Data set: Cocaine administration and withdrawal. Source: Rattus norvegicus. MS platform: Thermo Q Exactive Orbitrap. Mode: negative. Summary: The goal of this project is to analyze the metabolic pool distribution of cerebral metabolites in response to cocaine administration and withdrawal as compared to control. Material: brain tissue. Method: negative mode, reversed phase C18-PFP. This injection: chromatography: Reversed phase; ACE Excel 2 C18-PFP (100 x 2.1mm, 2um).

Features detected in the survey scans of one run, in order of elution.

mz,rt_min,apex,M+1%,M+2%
409.9,0.60,1.5e4,-,-
551.2,0.60,1.1e4,40,-
291.1,0.60,5.0e3,-,-
594.4,0.60,4.9e3,-,-
476.9,0.60,3.3e4,-,-
531.9,0.60,3.3e4,-,-
318.1,0.60,3.3e4,-,-
855.8,0.60,3.2e4,-,-
672.7,0.60,3.1e4,-,-
312.1,0.60,3.1e4,-,-
757.8,0.60,2.3e4,69,-
592.8,0.60,2.1e4,-,-
452.0,0.60,1.7e4,-,-
735.8,0.60,1.7e4,-,-
648.7,0.60,1.6e4,-,-
832.0,0.60,1.3e4,-,-
929.8,0.60,1.1e4,-,-
907.8,0.60,9.7e3,-,-
727.7,0.60,9.5e3,-,-
808.6,0.60,8.3e3,-,-
894.1,0.60,8.1e3,-,-
741.9,0.60,7.8e3,-,-
100.2,0.60,7.4e3,-,-
875.3,0.60,7.0e3,-,-
723.0,0.60,6.8e3,-,-
284.1,0.60,5.5e3,-,-
613.1,0.61,3.0e4,-,-
842.8,0.61,2.7e4,50,-
378.9,0.61,2.6e4,-,-
241.1,0.61,2.5e4,-,-
800.9,0.61,2.3e4,64,-
701.9,0.61,2.0e4,-,-
885.1,0.61,1.9e4,-,-
703.0,0.61,1.8e4,-,-
561.0,0.61,1.7e4,-,-
406.0,0.61,1.7e4,-,-
674.0,0.61,1.6e4,-,-
111.1,0.61,1.5e4,-,-
127.1,0.61,1.3e4,-,-
810.7,0.61,1.1e4,-,-
796.7,0.61,9.2e3,-,-
905.1,0.61,8.8e3,-,-
623.3,0.61,8.4e3,-,-
446.9,0.61,7.7e3,-,-
917.7,0.61,7.6e3,-,-
314.3,0.61,6.5e3,-,-
998.9,0.61,6.4e3,-,-
609.8,0.62,3.3e4,-,-
193.1,0.62,3.3e4,-,-
565.0,0.62,3.1e4,-,-
154.1,0.62,3.1e4,21,-
515.8,0.62,3.1e4,-,-
301.2,0.62,2.7e4,-,-
647.0,0.62,2.5e4,-,-
830.0,0.62,1.8e4,-,-
582.0,0.62,1.8e4,-,-
806.9,0.62,1.7e4,-,-
971.1,0.62,1.7e4,-,-
463.0,0.62,1.6e4,-,-
895.9,0.62,1.5e4,-,-
317.2,0.62,1.4e4,-,-
984.9,0.62,1.4e4,-,-
842.0,0.62,1.4e4,-,-
995.1,0.62,1.2e4,-,-
176.2,0.62,1.2e4,-,-
190.0,0.62,1.1e4,-,-
639.1,0.62,9.0e3,-,-
137.1,0.62,5.5e3,-,-
201.0,0.62,3.3e4,-,-
302.1,0.62,2.7e4,-,-
232.1,0.62,2.5e4,-,-
159.0,0.62,2.4e4,-,-
303.2,0.62,2.0e4,-,-
207.1,0.62,1.7e4,-,-
630.9,0.62,1.3e4,-,-
731.0,0.62,1.2e4,-,-
191.1,0.62,6.6e3,-,-
309.1,0.63,3.1e4,-,-
364.2,0.63,2.6e4,-,-
204.1,0.63,2.6e4,-,-
158.1,0.63,1.7e4,-,-
242.1,0.63,1.2e4,-,-
294.1,0.63,1.2e4,-,-
628.1,0.64,3.2e4,-,-
383.0,0.64,2.7e4,-,-
272.0,0.64,2.6e4,-,-
211.0,0.64,2.5e4,-,-
278.2,0.64,2.0e4,-,-
656.2,0.64,1.8e4,-,-
480.1,0.64,1.7e4,-,-
414.9,0.64,1.6e4,-,-
856.8,0.64,1.5e4,-,-
487.0,0.64,3.4e4,-,-
377.1,0.64,3.2e4,-,-
451.1,0.64,3.2e4,-,-
413.0,0.64,2.8e4,-,-
339.0,0.64,2.6e4,-,-
849.8,0.64,2.6e4,57,-
295.9,0.64,2.5e4,-,-
247.0,0.64,2.5e4,-,-
986.7,0.64,2.4e4,-,-
205.0,0.64,2.3e4,-,-
763.0,0.64,2.3e4,-,-
591.9,0.64,2.2e4,-,-
775.9,0.64,2.2e4,-,-
712.7,0.64,2.1e4,-,-
550.9,0.64,2.1e4,-,-
873.7,0.64,2.1e4,-,-
798.7,0.64,2.1e4,-,-
888.6,0.64,2.0e4,-,-
642.9,0.64,2.0e4,-,-
230.0,0.64,2.0e4,-,-
739.9,0.64,1.9e4,-,-
384.1,0.64,1.9e4,-,-
657.8,0.64,1.9e4,-,-
512.1,0.64,1.9e4,-,-
511.0,0.64,1.9e4,-,-
815.8,0.64,1.9e4,-,-
613.9,0.64,1.8e4,-,-
633.9,0.64,1.8e4,-,-
481.9,0.64,1.8e4,-,-
727.1,0.64,1.8e4,-,-
517.9,0.64,1.8e4,-,-
982.8,0.64,1.7e4,-,-
721.7,0.64,1.6e4,-,-
198.0,0.64,1.6e4,-,-
706.8,0.64,1.6e4,-,-
811.9,0.64,1.5e4,-,-
491.0,0.64,1.5e4,-,-
649.1,0.64,1.5e4,-,-
617.9,0.64,1.3e4,-,-
265.1,0.64,1.1e4,-,-
693.0,0.64,1.0e4,-,-
550.0,0.65,3.5e4,-,-
707.8,0.65,3.5e4,-,-
807.7,0.65,3.4e4,-,-
429.9,0.65,3.4e4,-,-
545.8,0.65,3.3e4,-,-
777.0,0.65,3.2e4,-,-
391.9,0.65,3.1e4,-,-
748.5,0.65,3.1e4,-,-
535.7,0.65,3.1e4,-,-
717.8,0.65,3.1e4,-,-
323.9,0.65,3.1e4,-,-
449.0,0.65,3.0e4,-,-
474.0,0.65,3.0e4,45,-
423.8,0.65,2.9e4,-,-
868.6,0.65,2.9e4,-,-
407.0,0.65,2.9e4,-,-
433.0,0.65,2.9e4,-,-
954.7,0.65,2.8e4,55,-
492.1,0.65,2.8e4,-,-
825.8,0.65,2.8e4,-,-
973.8,0.65,2.8e4,71,-
290.0,0.65,2.7e4,-,-
931.9,0.65,2.7e4,-,-
643.9,0.65,2.7e4,-,-
988.4,0.65,2.6e4,-,-
770.9,0.65,2.6e4,-,-
734.9,0.65,2.6e4,-,-
795.9,0.65,2.6e4,-,-
505.9,0.65,2.6e4,-,-
672.9,0.65,2.6e4,-,-
144.1,0.65,2.5e4,-,-
704.9,0.65,2.5e4,-,-
749.6,0.65,2.4e4,-,-
603.1,0.65,2.4e4,-,-
500.8,0.65,2.4e4,-,-
629.2,0.65,2.4e4,51,-
724.5,0.65,2.4e4,-,-
604.0,0.65,2.4e4,-,-
644.9,0.65,2.4e4,-,-
539.9,0.65,2.4e4,-,-
464.9,0.65,2.3e4,-,-
288.0,0.65,2.3e4,-,-
525.8,0.65,2.3e4,-,-
489.9,0.65,2.3e4,-,-
537.0,0.65,2.3e4,-,-
497.7,0.65,2.2e4,-,-
710.7,0.65,2.2e4,-,-
689.0,0.65,2.2e4,-,-
723.7,0.65,2.2e4,67,-
819.9,0.65,2.1e4,59,-
524.0,0.65,2.1e4,-,-
450.0,0.65,2.1e4,-,-
534.9,0.65,2.1e4,-,-
583.1,0.65,2.0e4,-,-
589.7,0.65,2.0e4,-,-
745.8,0.65,2.0e4,-,-
857.9,0.65,2.0e4,80,-
482.8,0.65,2.0e4,-,-
780.8,0.65,1.9e4,-,-
671.9,0.65,1.9e4,-,-
926.1,0.65,1.9e4,-,-
990.6,0.65,1.9e4,-,-
445.0,0.65,1.8e4,-,-
560.3,0.65,1.8e4,-,-
814.6,0.65,1.8e4,-,-
829.1,0.65,1.8e4,-,-
886.9,0.65,1.8e4,-,-
